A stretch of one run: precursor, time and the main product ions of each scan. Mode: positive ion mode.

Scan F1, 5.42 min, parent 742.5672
Mass | INTENSITY
:-: | :-:
184.0719 | 100
601.5190 | 26
742.5753 | 20

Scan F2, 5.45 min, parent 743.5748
Mass | INTENSITY
:-: | :-:
184.0726 | 100
185.0751 | 11
602.5253 | 16
743.5770 | 19

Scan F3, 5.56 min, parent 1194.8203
Mass | INTENSITY
:-: | :-:
259.1713 | 7
260.1716 | 3
563.2247 | 4
619.2861 | 2
675.3582 | 3
676.3527 | 1
729.2841 | 6
731.4113 | 5
785.3536 | 9
787.4920 | 1
841.4121 | 11
897.4771 | 6
898.4760 | 1
899.6074 | 1
953.5372 | 5
1007.5936 | 1
1008.5760 | 1
1009.5920 | 1
1064.6471 | 1
1065.6582 | 2
1121.7147 | 1
1194.8196 | 100

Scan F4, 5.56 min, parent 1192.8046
Mass | INTENSITY
:-: | :-:
259.1677 | 100
1007.5818 | 11
1045.6232 | 6
1063.6406 | 11
1119.7048 | 5
1192.7957 | 7

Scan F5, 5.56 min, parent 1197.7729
Mass | INTENSITY
:-: | :-:
219.1755 | 27
563.2253 | 56
564.2274 | 100
565.2316 | 54
620.2902 | 43
675.3602 | 38
676.3595 | 62
677.3489 | 64
730.2953 | 60
731.2974 | 59
731.4274 | 28
732.4134 | 79
733.4189 | 61
786.3433 | 39
787.3641 | 70
789.4811 | 25
842.4158 | 77
843.4266 | 96
898.4958 | 36
899.4907 | 61
900.5928 | 32
955.5370 | 52

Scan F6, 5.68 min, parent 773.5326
Mass | INTENSITY
:-: | :-:
184.0697 | 7
195.0025 | 100
337.2667 | 5
579.5337 | 13
601.5128 | 5
773.5336 | 58

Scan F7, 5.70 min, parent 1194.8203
Mass | INTENSITY
:-: | :-:
128.0723 | 2
259.1654 | 6
324.8638 | 2
558.2179 | 2
563.2192 | 3
596.0226 | 3
619.3117 | 3
675.3418 | 4
729.2775 | 3
731.4191 | 8
782.5438 | 7
785.3442 | 10
787.4517 | 2
841.4102 | 12
843.5454 | 6
897.4697 | 4
898.4539 | 2
898.9204 | 2
953.5295 | 4
1046.7224 | 2
1065.6414 | 2
1194.8143 | 100

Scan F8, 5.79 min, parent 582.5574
Mass | INTENSITY
:-: | :-:
45.0457 | 23
60.0441 | 5
71.0876 | 5
252.2749 | 6
264.2691 | 100
265.2757 | 7
282.2819 | 12
283.2454 | 4
502.4950 | 6
520.5087 | 24

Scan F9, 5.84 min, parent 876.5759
Mass | INTENSITY
:-: | :-:
146.9869 | 5
603.5397 | 16
749.5046 | 12
808.5867 | 100
808.7496 | 5
809.5913 | 10
822.5555 | 6
876.5650 | 6

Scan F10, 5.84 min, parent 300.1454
Mass | INTENSITY
:-: | :-:
67.0395 | 6
93.0568 | 23
94.0654 | 4
97.0478 | 3
103.1430 | 5
106.0645 | 79
106.1309 | 4
115.0906 | 8
120.0815 | 4
126.0795 | 4
140.9225 | 5
168.0482 | 19
190.1264 | 7
257.1636 | 8
282.1268 | 26
282.1806 | 5
300.1422 | 100

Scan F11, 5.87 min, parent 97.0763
Mass | INTENSITY
:-: | :-:
56.0493 | 84
56.9121 | 14
58.8920 | 12
93.9528 | 12
97.0778 | 100

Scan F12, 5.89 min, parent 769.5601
Mass | INTENSITY
:-: | :-:
43.0178 | 4
57.0708 | 6
93.0727 | 4
149.0797 | 5
184.0693 | 6
203.1780 | 6
269.2211 | 5
341.3004 | 14
342.3062 | 15
627.5411 | 30
628.5378 | 100
629.5463 | 4
769.5598 | 4

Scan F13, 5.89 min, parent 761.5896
Mass | INTENSITY
:-: | :-:
184.0742 | 100
185.0737 | 34
761.5838 | 25

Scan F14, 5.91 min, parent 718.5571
Mass | INTENSITY
:-: | :-:
89.0598 | 4
109.0983 | 9
184.0697 | 100
404.7912 | 5
577.5211 | 96

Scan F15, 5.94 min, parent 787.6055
Mass | INTENSITY
:-: | :-:
184.0731 | 100
185.0773 | 14
787.6025 | 35

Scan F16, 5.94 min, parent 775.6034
Mass | INTENSITY
:-: | :-:
184.0722 | 100
184.1467 | 4
185.0768 | 14
775.6000 | 48

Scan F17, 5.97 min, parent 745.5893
Mass | INTENSITY
:-: | :-:
86.0934 | 5
184.0738 | 100
185.0730 | 6
603.5347 | 6
604.5367 | 59
745.5958 | 22

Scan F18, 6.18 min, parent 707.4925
Mass | INTENSITY
:-: | :-:
45.0462 | 100
181.9342 | 5
236.1799 | 5
239.1329 | 11
366.1215 | 8
416.3913 | 4
456.3495 | 11
595.4043 | 6
607.3892 | 27
639.4661 | 5
657.2999 | 18
689.7554 | 7

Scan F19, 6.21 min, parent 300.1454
Mass | INTENSITY
:-: | :-:
45.0351 | 15
59.0615 | 19
80.0564 | 8
93.0584 | 12
106.0633 | 89
106.0962 | 14
106.1284 | 4
165.0356 | 4
191.0889 | 5
199.0954 | 7
236.0859 | 6
252.0837 | 4
257.1621 | 4
264.1231 | 9
270.1065 | 5
282.1360 | 6
282.2030 | 4
300.1455 | 100

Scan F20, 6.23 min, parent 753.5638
Mass | INTENSITY
:-: | :-:
44.0503 | 9
69.0659 | 15
83.0863 | 9
97.0590 | 7
107.0839 | 10
119.0878 | 7
129.0530 | 12
157.0951 | 11
162.1369 | 10
203.1757 | 22
269.2261 | 13
294.3169 | 12
305.2415 | 8
308.3014 | 9
361.2713 | 93
362.2768 | 100
392.2932 | 36
393.2928 | 31
466.3341 | 8
485.2661 | 7
612.5497 | 16
753.5735 | 10

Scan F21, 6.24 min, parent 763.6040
Mass | INTENSITY
:-: | :-:
86.0954 | 9
184.0739 | 100
185.0778 | 28
763.6000 | 32

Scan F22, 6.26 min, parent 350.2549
Mass | INTENSITY
:-: | :-:
45.0330 | 15
56.0479 | 19
75.0269 | 7
83.0258 | 5
87.0626 | 60
87.1079 | 9
89.0476 | 30
98.0794 | 6
115.0590 | 14
115.0921 | 100
117.0704 | 18
143.0877 | 7
157.0537 | 9
171.1181 | 44
177.8140 | 6
236.8455 | 5
293.8774 | 4

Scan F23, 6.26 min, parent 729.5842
Mass | INTENSITY
:-: | :-:
44.0492 | 35
44.0693 | 8
59.0615 | 100
77.0553 | 7
83.0810 | 10
107.0865 | 7
115.0703 | 8
121.0991 | 16
173.0240 | 7
187.1495 | 9
214.0735 | 11
243.2047 | 13
339.2886 | 59
340.2891 | 75
340.3650 | 8
341.3621 | 7
390.2795 | 8
392.2935 | 10
455.2487 | 12
481.2536 | 13
588.5399 | 33
689.8240 | 6

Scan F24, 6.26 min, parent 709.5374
Mass | INTENSITY
:-: | :-:
118.0527 | 4
133.0841 | 12
167.2052 | 5
191.1367 | 4
194.8131 | 4
216.2493 | 4
219.7753 | 4
316.1643 | 5
349.3051 | 5
435.3093 | 4
492.8582 | 4
503.6534 | 4
553.3157 | 4
565.7202 | 6
567.0480 | 7
567.5094 | 9
599.6581 | 4
610.7653 | 4
661.9630 | 5
668.2131 | 6
688.5581 | 7
709.5366 | 100

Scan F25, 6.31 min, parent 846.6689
Mass | INTENSITY
:-: | :-:
184.0721 | 75
238.0440 | 6
282.2749 | 5
596.3095 | 5
684.6557 | 5
788.6146 | 100
788.7066 | 11
789.6000 | 8

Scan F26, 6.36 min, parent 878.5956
Mass | INTENSITY
:-: | :-:
122.0571 | 5
226.2614 | 4
554.4976 | 6
560.3098 | 6
605.5457 | 59
605.6441 | 6
607.9246 | 6
609.7208 | 6
611.0565 | 4
751.5475 | 11
810.6057 | 100
811.6108 | 8
824.5659 | 8
878.6028 | 16

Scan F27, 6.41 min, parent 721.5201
Mass | INTENSITY
:-: | :-:
57.0694 | 9
59.0615 | 53
579.5354 | 30
580.5397 | 100

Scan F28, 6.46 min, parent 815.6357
Mass | INTENSITY
:-: | :-:
184.0724 | 100
185.0711 | 6
372.1570 | 4
479.3202 | 4
815.6356 | 40

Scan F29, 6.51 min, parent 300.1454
Mass | INTENSITY
:-: | :-:
71.0883 | 3
93.0556 | 17
106.0638 | 74
108.0875 | 3
149.0416 | 3
150.0371 | 6
186.0539 | 5
230.1393 | 3
239.8421 | 3
252.0851 | 4
264.1068 | 4
270.0967 | 4
282.1324 | 13
300.1439 | 100

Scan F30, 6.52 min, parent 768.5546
Mass | INTENSITY
:-: | :-:
69.0698 | 4
81.0685 | 8
95.0835 | 5
120.9693 | 9
154.0583 | 9
164.0065 | 83
292.1150 | 3
326.9483 | 5
363.1591 | 4
627.5438 | 32
686.3758 | 3
725.5186 | 29
725.6358 | 5
768.5496 | 100

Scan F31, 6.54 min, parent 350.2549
Mass | INTENSITY
:-: | :-:
45.0332 | 11
59.0289 | 9
75.0242 | 10
75.0592 | 4
82.9482 | 5
87.0625 | 59
115.0606 | 9
115.0944 | 100
143.0832 | 6
171.1205 | 19
324.9392 | 4
333.1479 | 13

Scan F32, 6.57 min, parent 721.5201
Mass | INTENSITY
:-: | :-:
59.0607 | 100
60.0658 | 5
186.0200 | 5
381.2571 | 12
579.5115 | 6
580.5442 | 14

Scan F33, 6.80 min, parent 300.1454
Mass | INTENSITY
:-: | :-:
45.0311 | 4
71.9817 | 15
80.9527 | 8
89.0617 | 14
93.0524 | 4
100.0897 | 5
106.0658 | 86
106.1320 | 8
142.9975 | 5
147.0280 | 8
236.0921 | 23
240.0901 | 11
300.1424 | 100

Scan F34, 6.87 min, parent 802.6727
Mass | INTENSITY
:-: | :-:
105.0654 | 12
184.0741 | 21
184.1072 | 12
186.0788 | 8
270.2764 | 5
282.2719 | 24
300.2889 | 4
305.3082 | 6
329.0946 | 7
339.2853 | 6
341.3106 | 5
450.7361 | 11
604.6060 | 10
605.5363 | 11
622.6143 | 100
622.7385 | 9
623.6227 | 4
640.6241 | 75
661.5188 | 5
759.5400 | 13
759.8135 | 8

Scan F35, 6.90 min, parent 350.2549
Mass | INTENSITY
:-: | :-:
61.0144 | 19
61.0896 | 7
80.9442 | 13
80.9763 | 6
87.0618 | 54
88.0614 | 12
89.0374 | 10
103.0584 | 8
115.0596 | 13
115.0949 | 100
115.1348 | 9
117.0686 | 16
171.1245 | 10
191.1920 | 6
198.9870 | 5
227.1928 | 16
227.2384 | 6
278.7840 | 5
282.2669 | 5
296.9649 | 6
337.9443 | 5

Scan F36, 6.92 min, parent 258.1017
Mass | INTENSITY
:-: | :-:
55.0527 | 16
58.0609 | 13
70.0579 | 5
93.0565 | 35
106.0631 | 100
106.0980 | 12
129.9455 | 4
142.0752 | 5
168.0468 | 74
186.0543 | 23
186.0905 | 7
198.1124 | 7
224.0728 | 10
225.8900 | 5
226.7681 | 5
240.0869 | 19
240.1227 | 5
240.1633 | 6
241.1166 | 6
258.1021 | 59

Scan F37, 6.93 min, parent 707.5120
Mass | INTENSITY
:-: | :-:
43.9663 | 8
45.0448 | 86
59.0578 | 16
201.0587 | 8
274.9543 | 14
283.9682 | 29
323.2922 | 9
326.7821 | 9
368.3671 | 12
375.0110 | 8
403.2736 | 35
425.2646 | 24
461.3319 | 12
517.0189 | 12
532.7576 | 15
565.5233 | 37
565.6553 | 8
566.5457 | 43
644.0450 | 22
672.3945 | 9
700.9282 | 8
707.5114 | 100

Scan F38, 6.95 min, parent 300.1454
Mass | INTENSITY
:-: | :-:
49.0133 | 2
60.0818 | 8
93.0581 | 3
106.0694 | 40
106.1466 | 3
115.0888 | 5
147.0292 | 12
165.0381 | 14
178.8540 | 2
230.2378 | 2
252.0752 | 3
252.1219 | 3
252.1664 | 3
277.9038 | 2
282.1237 | 16
282.1595 | 5
300.1443 | 100

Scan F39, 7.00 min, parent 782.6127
Mass | INTENSITY
:-: | :-:
69.0707 | 6
97.1008 | 12
105.0333 | 7
177.0898 | 6
264.2597 | 7
264.2937 | 5
287.2491 | 5
392.3444 | 7
393.3380 | 6
446.3499 | 16
590.5792 | 5
641.5847 | 100
642.5811 | 9
643.6332 | 5
760.9407 | 10

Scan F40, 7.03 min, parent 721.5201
Mass | INTENSITY
:-: | :-:
59.0604 | 100
121.0985 | 4
246.8582 | 7
261.2395 | 4
605.5484 | 4

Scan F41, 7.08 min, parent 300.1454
Mass | INTENSITY
:-: | :-:
93.0560 | 14
95.0012 | 4
106.0653 | 90
112.1178 | 5
158.0837 | 4
163.1260 | 8
165.0379 | 12
205.1241 | 4
206.0589 | 6
228.1048 | 4
236.0886 | 8
240.1436 | 7
252.0785 | 13
252.9222 | 5
277.2294 | 6
290.7449 | 6
300.1453 | 100

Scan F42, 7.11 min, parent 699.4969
Mass | INTENSITY
:-: | :-:
63.9648 | 23
113.1275 | 33
148.9272 | 18
151.0516 | 17
155.1674 | 34
270.2672 | 19
287.0250 | 17
311.2970 | 24
312.2926 | 20
361.0172 | 21
375.7714 | 17
425.3078 | 40
425.4434 | 23
426.3302 | 52
452.8848 | 17
537.9492 | 24
613.0530 | 18
617.8796 | 38
661.0898 | 17
665.6613 | 21
687.9707 | 17
699.5047 | 100

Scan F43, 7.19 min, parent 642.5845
Mass | INTENSITY
:-: | :-:
70.0634 | 21
71.0887 | 10
90.0366 | 13
109.1027 | 9
254.9556 | 9
264.2689 | 11
265.2454 | 14
266.2779 | 7
312.2613 | 11
320.8995 | 7
330.2840 | 9
348.2979 | 34
349.2814 | 6
382.2903 | 10
558.5552 | 7
560.5707 | 16
578.5870 | 100
578.7169 | 6
579.5746 | 11
582.3727 | 9
606.5705 | 8
624.5920 | 13

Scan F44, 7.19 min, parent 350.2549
Mass | INTENSITY
:-: | :-:
56.0525 | 5
61.0123 | 10
69.0694 | 13
86.0304 | 8
86.0629 | 19
87.0628 | 24
115.0616 | 14
115.0930 | 100
117.0730 | 24
143.0768 | 6
170.1064 | 10
171.1175 | 23
254.2139 | 5
258.0467 | 5
293.1821 | 8

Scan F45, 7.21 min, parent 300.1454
Mass | INTENSITY
:-: | :-:
45.0374 | 7
57.0666 | 9
87.0583 | 12
87.0893 | 4
90.9678 | 5
93.0582 | 9
106.0652 | 90
165.0359 | 15
168.0533 | 7
180.0341 | 6
242.1078 | 7
272.1075 | 12
272.8438 | 5
282.1243 | 9
282.1616 | 6
300.1436 | 100

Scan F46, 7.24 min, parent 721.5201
Mass | INTENSITY
:-: | :-:
59.0612 | 100
116.1007 | 17
330.9109 | 6
421.3388 | 9
438.2291 | 9
553.3049 | 6
685.6813 | 5

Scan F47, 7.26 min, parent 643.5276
Mass | INTENSITY
:-: | :-:
90.0423 | 7
112.0927 | 6
134.0515 | 5
237.1012 | 3
266.2840 | 9
267.2882 | 3
312.2679 | 4
312.3223 | 13
312.8590 | 8
312.9225 | 4
337.2640 | 3
337.3111 | 4
348.2899 | 5
349.3121 | 8
452.4810 | 3
579.6042 | 5
579.6594 | 4
581.5408 | 4
611.5226 | 6
625.5734 | 4
631.8245 | 7
643.5271 | 100

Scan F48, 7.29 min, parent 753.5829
Mass | INTENSITY
:-: | :-:
59.0558 | 41
80.9047 | 14
97.0920 | 26
149.8793 | 13
203.1816 | 54
203.2326 | 14
209.0713 | 44
217.0578 | 12
329.1655 | 23
331.1880 | 60
359.2215 | 13
383.3740 | 24
399.2504 | 32
411.2471 | 29
413.2669 | 28
413.3026 | 14
439.1434 | 37
439.2666 | 14
645.4608 | 15
671.5230 | 22
683.5162 | 25
753.5895 | 100

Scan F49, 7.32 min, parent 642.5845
Mass | INTENSITY
:-: | :-:
45.0448 | 18
70.0707 | 10
90.0363 | 56
133.0846 | 15
137.1347 | 9
193.0121 | 15
264.2666 | 8
266.2788 | 9
312.2717 | 34
313.2674 | 12
330.2647 | 13
348.2961 | 58
349.2973 | 19
384.3278 | 11
471.0348 | 8
558.5692 | 12
578.5905 | 100
579.5799 | 16
583.7971 | 9
598.5529 | 8
624.5675 | 55
642.5818 | 21

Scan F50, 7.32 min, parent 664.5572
Mass | INTENSITY
:-: | :-:
111.0866 | 17
122.0060 | 10
164.1727 | 69
177.1223 | 9
361.3356 | 42
367.3195 | 18
440.2048 | 39
495.2527 | 10
496.2693 | 34
515.7832 | 9
523.4642 | 11
551.3257 | 28
552.3375 | 67
600.5691 | 100
600.6591 | 10
600.7136 | 9
607.3827 | 33
608.3874 | 25
608.4538 | 22
629.5341 | 16
632.4376 | 19
645.6732 | 17

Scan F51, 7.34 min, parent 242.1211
Mass | INTENSITY
:-: | :-:
84.0814 | 10
106.0640 | 100
106.1299 | 4
196.0726 | 5
198.0863 | 5
242.1233 | 19

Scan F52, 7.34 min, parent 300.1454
Mass | INTENSITY
:-: | :-:
89.0611 | 10
93.0570 | 59
93.0842 | 11
106.0636 | 88
106.1148 | 6
137.0025 | 18
147.0271 | 7
208.0546 | 29
208.0834 | 9
208.1214 | 5
228.1030 | 6
240.0945 | 9
282.1262 | 28
282.1638 | 20
300.1437 | 100

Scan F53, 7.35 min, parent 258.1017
Mass | INTENSITY
:-: | :-:
59.0598 | 6
93.0512 | 19
106.0632 | 100
119.0825 | 7
150.0356 | 12
163.0950 | 12
168.0420 | 16
186.0614 | 8
240.0825 | 8
242.0651 | 13
253.1337 | 4

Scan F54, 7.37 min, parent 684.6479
Mass | INTENSITY
:-: | :-:
60.0455 | 21
73.0415 | 11
140.0719 | 8
174.1408 | 7
264.2666 | 13
265.2444 | 8
282.2756 | 100
300.2884 | 23
300.3425 | 6
310.3034 | 13
311.3329 | 5
337.0762 | 5
356.3599 | 8
366.3676 | 6
384.3712 | 6
617.2700 | 6
618.5997 | 6
648.6284 | 26
648.7072 | 6
666.6425 | 86
666.7377 | 15
684.6481 | 26

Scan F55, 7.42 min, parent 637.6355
Mass | INTENSITY
:-: | :-:
41.9147 | 5
45.0458 | 64
59.0613 | 26
59.0819 | 6
241.1507 | 19
241.1970 | 6
251.2338 | 8
252.2273 | 5
267.1445 | 12
282.2868 | 14
309.3236 | 80
309.8040 | 7
310.3128 | 61
327.3338 | 82
329.2366 | 16
353.3432 | 5
478.5541 | 5
571.9814 | 6
593.6029 | 100
593.7286 | 7
594.5936 | 5
618.1192 | 5

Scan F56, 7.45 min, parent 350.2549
Mass | INTENSITY
:-: | :-:
56.0505 | 5
87.0632 | 38
89.0411 | 12
115.0563 | 4
115.0935 | 100
117.0705 | 14
143.0835 | 24
171.1237 | 8
221.1131 | 9
234.1141 | 12
308.1473 | 5

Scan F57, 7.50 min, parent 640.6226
Mass | INTENSITY
:-: | :-:
60.0413 | 25
60.0610 | 11
86.0579 | 19
264.2578 | 51
282.2788 | 53
283.2558 | 11
300.0439 | 5
300.2897 | 62
310.3007 | 13
312.2935 | 11
324.9000 | 8
340.3535 | 16
368.8909 | 9
426.0005 | 5
554.1199 | 5
580.6979 | 11
592.5964 | 6
604.6041 | 44
605.6305 | 7
622.6229 | 100
622.7596 | 12
640.6195 | 13

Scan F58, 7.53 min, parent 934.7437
Mass | INTENSITY
:-: | :-:
116.8474 | 7
250.2570 | 12
252.2741 | 8
277.2515 | 5
280.9363 | 8
281.1569 | 14
339.4082 | 6
371.1607 | 7
520.5118 | 100
520.6230 | 6
520.7344 | 7
523.9518 | 6
534.5253 | 48
538.5243 | 12
552.5526 | 11
570.5439 | 11
590.6620 | 9
762.7344 | 80
763.0464 | 5
763.7482 | 8
763.7938 | 6
780.7673 | 12

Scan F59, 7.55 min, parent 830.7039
Mass | INTENSITY
:-: | :-:
60.0417 | 9
107.9560 | 8
184.0709 | 20
185.0779 | 13
282.2751 | 9
293.3238 | 5
300.2935 | 9
310.3505 | 4
318.2928 | 7
320.3159 | 5
339.2936 | 11
526.1520 | 7
577.0011 | 5
632.6403 | 11
650.6395 | 45
668.5118 | 7
668.6533 | 100
787.5378 | 6
809.9140 | 5

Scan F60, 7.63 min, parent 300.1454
Mass | INTENSITY
:-: | :-:
93.0567 | 28
93.1004 | 5
97.0948 | 5
106.0631 | 53
106.1094 | 6
107.0686 | 3
132.0762 | 2
133.0817 | 13
133.1623 | 2
137.0016 | 8
137.0361 | 4
168.0724 | 2
177.0690 | 2
183.0267 | 2
208.9617 | 2
228.1104 | 9
232.1294 | 6
236.8185 | 5
253.0910 | 6
282.1427 | 12
300.1451 | 100

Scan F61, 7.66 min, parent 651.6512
Mass | INTENSITY
:-: | :-:
59.0628 | 100
147.0715 | 5
185.8425 | 4
265.9967 | 4
309.1977 | 6
309.3188 | 5
327.3430 | 6
513.4333 | 4
593.5983 | 5

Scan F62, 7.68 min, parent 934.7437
Mass | INTENSITY
:-: | :-:
407.0821 | 5
438.3013 | 6
456.3167 | 4
462.9648 | 11
502.5165 | 6
517.9598 | 5
520.5124 | 100
520.6453 | 9
520.7206 | 5
521.5027 | 13
521.5668 | 5
534.5148 | 7
538.5324 | 12
674.4819 | 9
762.7361 | 59
763.7269 | 5
893.4196 | 23

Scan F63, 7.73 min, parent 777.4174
Mass | INTENSITY
:-: | :-:
113.9452 | 3
129.0377 | 4
134.1057 | 7
195.0416 | 13
393.2000 | 5
410.0646 | 3
418.3947 | 3
447.0988 | 3
481.9099 | 14
498.4976 | 8
512.7903 | 5
633.4078 | 4
643.5320 | 6
661.6361 | 3
695.9879 | 7
709.3855 | 67
710.3591 | 8
711.5793 | 3
740.6964 | 3
758.6918 | 3
759.7385 | 3
777.4084 | 100

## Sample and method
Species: Mus musculus
Sample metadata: method: Q-TOF positive mode, MS/MS, CSH column
Project: Metabolomics Workbench ST000321 - GNPS - Effects of LGG on current drinkers gut metabolism
